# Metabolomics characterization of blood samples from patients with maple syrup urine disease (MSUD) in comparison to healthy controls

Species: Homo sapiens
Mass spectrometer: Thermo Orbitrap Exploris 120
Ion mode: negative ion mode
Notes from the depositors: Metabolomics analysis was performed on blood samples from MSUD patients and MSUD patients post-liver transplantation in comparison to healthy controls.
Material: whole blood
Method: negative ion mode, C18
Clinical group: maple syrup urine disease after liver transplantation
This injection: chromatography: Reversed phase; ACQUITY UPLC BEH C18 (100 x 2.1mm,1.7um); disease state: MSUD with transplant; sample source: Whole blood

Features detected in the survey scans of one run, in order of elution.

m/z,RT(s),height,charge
794.534,189,1.2e5,-
788.523,189,5.5e4,1
779.506,189,5.3e4,-
869.675,189,5.4e5,-
462.367,189,7.7e4,-
277.181,189,6.7e4,-
152.986,189,6.1e4,-
572.383,189,4.9e4,-
428.874,189,4.2e4,-
493.336,190,1.6e5,1
255.224,190,7.9e4,-
159.066,190,5.0e4,-
861.550,190,4.4e5,-
816.526,190,1.5e5,-
806.534,190,1.2e5,-
856.513,190,1.0e5,-
791.619,190,7.5e4,-
863.556,190,7.2e4,-
742.504,190,4.9e4,-
90.843,190,5.4e5,-
205.087,190,5.4e4,-
158.989,190,5.0e4,-
792.532,191,2.0e5,-
888.507,191,9.5e4,-
769.559,191,9.0e4,-
699.478,191,8.4e4,-
810.565,191,7.2e4,-
204.146,191,7.1e4,-
243.160,191,5.6e4,-
150.002,191,4.7e4,-
816.616,191,1.4e5,1
90.954,191,1.0e5,-
850.597,191,8.1e4,-
755.507,191,8.0e4,-
690.500,191,4.6e4,-
204.943,191,4.1e4,-
166.994,191,3.2e5,-
464.331,191,1.7e5,-
817.631,191,9.0e4,-
177.038,191,6.0e4,-
